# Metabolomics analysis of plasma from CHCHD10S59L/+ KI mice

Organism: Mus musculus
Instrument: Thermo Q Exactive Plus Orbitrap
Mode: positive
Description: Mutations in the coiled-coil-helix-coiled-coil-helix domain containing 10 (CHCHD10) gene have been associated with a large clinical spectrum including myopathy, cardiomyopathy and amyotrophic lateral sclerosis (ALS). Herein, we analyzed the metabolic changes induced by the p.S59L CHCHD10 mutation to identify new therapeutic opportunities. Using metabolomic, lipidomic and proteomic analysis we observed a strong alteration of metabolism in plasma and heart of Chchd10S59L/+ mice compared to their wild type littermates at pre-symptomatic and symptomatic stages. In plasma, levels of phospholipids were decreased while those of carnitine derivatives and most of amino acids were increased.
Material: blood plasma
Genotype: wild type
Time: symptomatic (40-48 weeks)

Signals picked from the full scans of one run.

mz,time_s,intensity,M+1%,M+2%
156.025,798,7.2e5,-,-
81.045,798,5.3e5,-,-
93.045,798,2.7e6,7,-
372.143,799,1.5e6,15,-
82.053,799,9.1e5,-,-
83.061,799,3.0e6,6,-
111.069,799,1.6e6,-,-
114.092,799,6.6e5,-,-
157.074,800,3.6e6,-,-
81.045,800,5.8e5,-,-
111.056,800,1.7e6,-,-
93.045,800,2.7e6,-,-
364.059,801,1.0e6,18,-
82.053,801,9.1e5,-,-
112.087,802,1.6e6,-,-
93.045,802,2.3e6,-,-
111.069,802,1.3e6,-,-
288.229,802,9.1e5,-,-
269.125,802,6.7e5,-,-
374.266,802,6.3e5,27,-
84.045,803,6.1e5,-,-
200.041,803,3.0e6,-,-
104.108,803,2.5e6,-,-
204.124,803,2.0e6,-,-
248.126,803,7.1e5,-,-
144.102,803,6.2e5,-,-
160.133,803,5.8e5,-,-
132.077,803,1.5e6,-,-
111.056,803,1.1e6,-,-
74.097,803,8.2e5,-,-
112.076,804,6.3e5,-,-
372.250,804,6.1e5,-,-
61.041,804,8.9e5,-,-
88.076,805,1.3e6,-,-
74.097,805,8.0e5,-,-
147.113,805,7.8e5,-,-
370.164,806,2.1e6,-,-
274.140,806,2.0e6,14,-
337.173,806,1.7e6,15,-
330.240,807,8.5e5,20,-
244.112,808,6.0e5,-,-
265.192,808,2.4e6,-,-
268.203,808,5.4e5,21,-
70.066,809,2.3e6,-,-
157.109,809,9.4e5,-,-
241.032,810,3.0e6,8,10
144.066,810,1.2e6,-,-
128.071,810,1.7e6,-,-
84.045,810,6.3e5,-,-
157.109,811,1.1e6,-,-
70.066,811,3.3e6,-,-
197.101,812,2.6e6,8,-
371.214,812,2.0e6,-,-
61.041,812,9.7e5,-,-
60.045,812,6.4e5,-,-
523.344,812,1.8e6,22,-
546.255,812,1.7e6,23,-
368.148,812,1.6e6,-,-
542.260,812,7.2e5,34,-
697.456,812,7.2e5,45,-
60.056,812,5.8e5,-,-
131.129,812,5.1e5,-,-
70.066,813,3.8e6,7,-
314.137,813,1.2e6,-,-
114.103,813,1.3e6,-,-
292.199,813,2.4e6,-,-
159.096,813,9.3e5,-,-
236.150,813,8.0e5,-,-
157.109,813,1.6e6,-,-
402.143,814,8.2e5,-,-
74.061,814,6.7e5,-,-
274.037,814,6.4e5,-,-
344.255,814,5.9e5,-,-
60.056,814,6.2e5,-,-
175.057,815,1.1e6,-,-
61.041,815,8.1e5,-,-
558.292,816,5.2e5,34,-
470.216,817,1.2e6,24,-
61.041,817,8.2e5,-,-
523.131,817,8.9e5,20,33
74.097,817,7.1e5,-,-
350.022,818,8.2e5,22,-
384.179,818,1.9e6,18,-
129.103,818,1.1e6,-,-
219.135,818,5.2e5,-,-
288.156,819,2.6e6,13,-
428.169,819,2.2e6,18,3
175.144,819,5.4e5,-,-
351.014,819,3.0e6,14,-
268.203,819,7.2e5,-,-
279.207,820,6.4e5,-,-
426.190,820,5.4e5,-,-
112.076,820,5.6e5,-,-
106.087,822,1.7e6,-,-
61.041,822,7.2e5,-,-
74.097,823,7.5e5,-,-
132.077,824,8.6e5,-,-
298.141,825,1.4e6,17,-
386.195,825,1.1e6,15,-
112.076,825,5.4e5,-,-
283.141,825,2.7e6,13,-
61.041,826,7.4e5,-,-
116.082,827,6.0e5,-,-
302.245,827,1.2e6,14,-
295.097,828,6.1e5,-,-
201.087,829,8.9e5,9,-
397.209,830,1.7e6,18,-
344.255,830,1.2e6,20,-
301.163,830,6.9e5,10,-
88.076,831,1.2e6,-,-
357.214,832,2.1e6,18,-
223.075,832,8.6e5,-,-
138.103,832,6.5e5,-,-
116.082,833,9.0e5,-,-
144.077,833,8.2e5,-,-
356.148,833,2.3e6,15,-
309.130,835,6.6e5,-,-
147.113,836,2.1e6,9,-
414.154,836,1.5e6,18,4
174.088,836,5.3e5,-,-
224.129,837,2.1e6,-,-
157.061,837,1.4e6,-,-
276.156,837,9.9e5,12,-
245.077,837,7.9e5,-,-
102.055,837,7.0e5,-,-
86.061,837,8.3e5,-,-
88.040,837,7.3e5,-,-
331.055,838,1.6e6,13,-
317.086,838,5.7e5,-,-
219.098,838,5.1e5,-,-
88.040,839,1.4e6,-,-
146.045,839,6.4e5,-,-
86.061,839,1.9e6,-,-
74.061,839,1.2e6,-,-
134.045,839,1.2e6,-,-
60.045,839,7.1e5,-,-
102.055,840,3.6e6,-,-
114.055,840,3.2e6,8,-
88.040,840,1.8e6,-,-
597.787,840,9.6e5,73,-
293.495,840,7.2e5,-,-
136.112,840,5.1e5,-,-
61.041,840,9.5e5,-,-
521.335,840,8.2e5,-,-
293.753,840,5.5e5,-,-
712.833,840,2.3e6,71,-
70.066,840,5.8e5,-,-
124.040,840,5.1e5,-,-
292.703,841,5.9e5,-,-
344.015,841,2.1e6,-,-
122.097,841,2.5e6,-,-
337.172,841,1.3e6,-,-
713.836,841,7.8e5,-,-
318.130,842,2.7e6,15,-
144.066,842,1.6e6,-,-
88.040,842,9.2e5,-,-
292.964,842,7.1e5,-,-
191.103,842,1.2e6,-,-
217.082,842,9.2e5,-,-
157.080,842,5.2e5,-,-
623.137,842,1.6e6,-,-
189.087,843,2.8e6,-,-
383.194,843,6.4e5,-,-
414.154,843,1.0e6,16,-
74.097,843,6.4e5,-,-
177.087,844,1.9e6,-,-
83.061,844,1.8e6,-,-
187.072,844,6.6e5,-,-
102.055,844,1.2e6,-,-
149.101,844,7.5e5,-,-
676.050,844,5.5e5,-,-
263.088,844,1.4e6,-,-
126.103,844,1.2e6,-,-
88.040,845,7.7e5,-,-
205.082,845,1.5e6,-,-
147.113,845,1.2e6,-,-
309.130,845,5.4e5,-,-
83.061,845,1.3e6,-,-
482.216,845,8.5e5,20,-
104.108,845,1.5e6,-,-
132.077,845,7.4e5,-,-
203.140,845,7.2e5,11,-
203.151,845,5.6e5,-,-
130.050,846,5.9e5,-,-
116.082,846,5.6e5,-,-
661.085,847,5.4e5,25,-
174.088,847,5.4e5,-,-
370.164,847,2.7e6,16,3
132.066,847,2.1e6,-,-
88.040,848,7.1e5,-,-
132.102,849,1.2e6,-,-
112.979,849,6.0e5,-,-
349.019,850,3.8e6,7,39
144.077,850,7.8e5,-,-
116.082,850,7.6e5,-,-
316.224,851,1.7e6,18,-
83.061,851,1.6e6,-,-
208.040,851,1.1e6,14,-
102.055,851,8.9e5,-,-
369.215,851,5.1e5,25,-
